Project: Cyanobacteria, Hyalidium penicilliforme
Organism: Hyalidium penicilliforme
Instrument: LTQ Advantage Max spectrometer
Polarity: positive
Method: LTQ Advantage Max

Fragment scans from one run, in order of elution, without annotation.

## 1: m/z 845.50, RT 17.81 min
471.0720 57
472.2117 8
519.1406 34
520.8954 18
529.4852 20
537.1346 46
545.3161 12
552.8847 47
561.4454 13
588.8806 10
595.2061 16
596.0160 34
601.3643 13
618.8618 26
638.2405 47
640.8478 15
677.0048 7
683.0040 7
684.4956 21
701.9587 24
715.3356 8
737.7587 7
750.7358 12
754.9922 36
777.1794 88
781.2766 54
785.2448 65
786.1888 40
798.8129 8
801.3794 44
807.3033 13
809.2986 15
812.9943 10
825.4139 8
826.9139 100
828.6986 8

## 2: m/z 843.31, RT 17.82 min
344.4036 18
393.3165 58
412.1003 34
435.3946 41
443.3492 14
455.0977 52
466.8849 8
477.1252 18
526.1313 12
529.4318 9
536.0324 23
541.0367 66
541.7170 79
545.2131 15
578.0229 23
586.9648 11
598.8638 32
608.5464 42
659.4741 20
679.9918 80
688.9096 13
699.4915 14
704.0881 29
712.2192 20
718.7263 12
743.5781 7
760.2627 16
781.2540 88
782.1738 15
784.2810 17
788.1271 25
804.7864 79
806.0497 62
807.4515 12
810.9244 27
825.2058 100

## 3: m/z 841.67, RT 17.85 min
348.4071 14
393.1890 9
451.1658 27
464.4079 7
466.0520 17
467.0765 10
479.1546 9
481.0296 7
502.0133 5
529.3976 7
537.5273 5
560.2958 4
569.1654 10
600.1459 5
642.8198 9
657.6014 16
671.4532 15
673.4288 14
678.4041 17
680.7997 5
704.9028 13
740.5364 21
744.3358 17
749.3201 8
758.9835 19
765.7098 7
769.7722 7
781.1630 100
795.0891 8
797.3247 7
803.3848 9
805.0203 32
812.1156 9
813.2996 7
822.5481 22
824.5265 9

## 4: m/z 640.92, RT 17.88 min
198.9040 4
349.6738 9
352.1242 10
369.1425 10
371.2518 5
394.4440 4
396.3633 7
397.1742 5
399.0433 7
418.4380 7
433.7466 4
460.1096 7
480.2925 5
496.7746 17
512.9508 10
513.8740 32
514.5750 5
523.5938 8
525.1395 10
561.3783 13
578.7130 19
579.3541 5
580.9222 13
583.5974 7
594.1958 11
601.9976 4
603.5552 5
604.4648 14
605.3141 15
608.1129 9
609.1766 9
621.5649 12
622.4203 100
623.1226 64
623.7802 13

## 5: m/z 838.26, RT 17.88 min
272.1600 6
279.9943 10
435.5007 19
496.8507 8
512.7189 16
515.1018 9
545.2411 11
552.4835 19
558.0863 8
568.9524 10
582.9713 29
586.8190 14
600.4622 11
639.4601 9
641.3093 23
652.5815 6
669.1532 26
675.4164 13
683.4142 4
714.7871 6
740.2583 15
743.1172 12
756.9034 17
765.4327 42
773.1675 32
775.2661 16
777.8115 100
779.1411 8
779.8486 23
789.2285 67
801.1097 25
818.6442 48

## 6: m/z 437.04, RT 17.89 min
286.1713 6
303.8009 5
338.3268 8
340.1201 100
400.7441 9
401.4649 11
405.3484 6
419.1246 44

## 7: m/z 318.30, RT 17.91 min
156.1151 49
157.1188 46
158.1196 12
170.1215 17
182.0530 22
194.1436 15
194.9783 6
221.1787 11
236.1051 100
237.1870 21

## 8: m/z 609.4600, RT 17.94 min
356.1853 8
492.2473 12
496.0123 11
510.2102 8
519.9417 100

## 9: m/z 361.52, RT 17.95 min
126.0032 9
134.0505 16
136.1173 100
156.1398 17
186.2233 10
188.1127 34
204.2513 7
264.3174 48
280.1955 11
285.9912 7
333.3281 57
342.8871 12
345.2233 24
350.7648 7
358.8758 18

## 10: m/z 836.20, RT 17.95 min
356.0515 26
466.7339 26
473.1225 53
493.8624 48
496.2270 13
536.5338 11
544.3571 24
547.9179 33
579.1512 38
591.2672 45
608.7616 22
663.8351 30
669.9897 25
672.7422 16
674.4203 11
698.3884 33
713.8280 22
738.8480 100
791.5212 48
796.2570 12
799.0089 29
800.0795 59
803.1271 7
817.0673 94
818.1045 45
819.9880 36

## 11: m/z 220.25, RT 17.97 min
115.0212 5
128.1396 7
142.0219 35
193.2011 5
203.1234 24
205.1275 100
217.0043 10
218.1093 13

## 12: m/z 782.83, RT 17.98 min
375.3239 5
430.1175 7
445.2360 8
486.2121 4
487.7865 24
488.4013 100
584.1421 11
585.2436 4
618.2315 5
655.4581 6
677.4316 9
722.7758 6

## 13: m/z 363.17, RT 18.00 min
135.0150 4
151.0664 29
169.0239 28
232.0943 31
266.2424 100

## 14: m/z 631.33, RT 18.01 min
421.0973 6
447.2418 12
542.2077 100
559.2572 31
573.0909 34
595.2783 9

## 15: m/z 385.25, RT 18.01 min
142.8406 7
197.0609 5
288.1904 100
305.0168 7
330.2027 10
358.2183 8
359.3799 10
369.6518 6

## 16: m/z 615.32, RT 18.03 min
215.1160 4
259.2190 5
271.0336 6
408.9587 14
419.1234 6
422.8582 4
441.2313 20
530.7397 4
565.1572 6
571.2889 9
578.7837 5
579.3955 6
582.6337 15
583.2417 73
584.5272 14
585.2917 100
597.3502 11

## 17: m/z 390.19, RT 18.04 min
133.1686 4
151.1384 15
153.0010 6
170.1962 10
194.9644 7
231.7450 12
246.0296 7
265.0088 8
282.0875 5
291.3582 53
292.1276 100
317.2808 12
331.2185 5
361.3040 6

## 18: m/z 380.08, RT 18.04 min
111.0859 27
113.9926 7
123.1157 7
129.1133 6
134.9956 7
137.0666 14
143.0984 15
144.0182 10
144.8955 34
150.9961 36
153.1713 12
159.0729 6
163.1370 6
165.1762 8
168.9720 12
171.0928 21
185.0362 9
204.0977 4
205.1418 100
206.8537 11
241.2259 73
248.1667 21
259.2297 9
266.0157 7
282.2028 21
283.8629 5
294.7301 5
361.0679 12
361.9721 7
362.6789 7

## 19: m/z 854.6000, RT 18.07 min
539.1701 7
578.7375 4
594.7200 6
596.9835 14
598.8657 16
606.7845 10
656.8163 15
666.4386 8
667.0740 29
726.5809 100
727.2192 50
733.8815 6
793.9685 25

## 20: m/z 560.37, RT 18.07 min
276.3062 16
294.3019 29
331.8833 15
369.4351 22
388.3704 41
389.0059 16
406.8268 17
414.3548 51
419.4062 30
422.2665 35
424.0219 27
431.9994 19
446.8299 26
451.0098 57
462.1934 27
466.5059 40
470.5580 51
480.6595 17
481.8493 24
486.5496 67
487.2766 20
488.0363 88
502.3268 80
503.6042 48
504.5786 30
505.8406 19
513.5866 33
514.8226 18
522.0756 75
522.7528 22
524.2216 88
531.8965 39
541.2534 58
542.2129 100
546.1198 41
548.2003 69

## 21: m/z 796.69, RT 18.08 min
481.0352 10
485.2435 4
541.2485 6
582.9417 5
608.7878 40
668.3562 27
669.0363 100
723.7985 5
763.9786 5
769.7122 6
778.2614 11
779.2543 4

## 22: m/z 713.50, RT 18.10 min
243.1871 15
257.1323 14
270.3306 4
270.9784 9
272.7621 6
287.2002 27
300.8435 5
303.1469 7
331.0805 20
347.1907 11
375.2251 44
391.2291 7
435.0462 26
463.2133 48
464.1890 14
479.1915 17
480.1381 4
507.2050 12
601.2945 12
602.2343 7
635.3944 4
641.4005 29
642.4357 9
672.8585 6
675.4791 6
676.3410 83
677.3315 32
684.6653 4
693.5408 15
694.1592 100
695.1819 63

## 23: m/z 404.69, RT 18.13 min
147.0976 6
164.0151 10
168.0201 5
171.2082 8
179.0149 10
182.0167 4
197.1485 4
210.2523 5
238.8749 5
250.1409 24
251.1714 7
258.7363 7
263.0591 11
274.2751 10
278.1291 16
288.3419 10
304.3502 14
306.2991 39
307.0388 16
322.0984 14
322.9597 5
346.3390 6
354.0388 24
355.1441 9
369.3346 6
370.2228 8
371.9645 67
372.8925 5
385.0857 4
386.2052 100

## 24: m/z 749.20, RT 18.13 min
487.2011 11
608.7412 22
668.2333 29
668.8713 100
677.9668 7

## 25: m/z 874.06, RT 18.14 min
778.0493 11
813.9154 12
837.4672 21
838.1509 100

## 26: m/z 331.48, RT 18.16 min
105.9123 13
157.0857 17
196.9452 6
203.1698 14
204.0693 14
230.9254 11
238.1537 5
249.1353 5
257.3248 5
284.8055 15
289.7568 7
295.2292 21
303.2831 5
307.2305 19
307.9958 38
312.9341 100
313.7070 11
326.0820 14
327.2975 13

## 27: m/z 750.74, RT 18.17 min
373.1733 5
484.7969 4
487.2059 12
488.3888 5
548.8467 5
608.8654 22
609.9062 8
668.2777 17
668.9913 100
670.0125 29
678.1350 16

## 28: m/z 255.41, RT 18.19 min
81.0212 10
107.0953 4
123.1535 5
135.1024 16
149.0556 66
205.2049 100
213.1496 5
237.1777 7

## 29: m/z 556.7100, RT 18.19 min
195.2442 33
226.8145 21
237.1738 22
255.1606 70
275.0713 14
278.2767 19
284.0876 26
291.1066 17
301.0554 5
330.0411 25
332.2423 24
385.8724 10
386.9272 7
425.0336 13
428.1550 9
439.3582 56
475.3347 60
494.0575 44
497.2914 70
498.3904 81
508.7067 16
510.8679 24
512.2707 22
513.2617 25
520.3003 40
520.9465 26
521.5953 23
524.8085 79
525.7961 5
537.1395 23
538.1726 100
538.7896 82
539.4095 11
541.0388 6
542.5016 24
547.7125 21

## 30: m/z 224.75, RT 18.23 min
66.9694 13
83.0190 11
105.1258 17
121.0927 7
135.0101 32
135.9100 13
144.0548 15
146.8848 8
154.1370 18
155.1365 8
156.9605 16
164.0670 25
167.9451 93
188.2272 44
190.8793 17
197.2082 100
200.1072 19
205.1418 30
207.8718 23
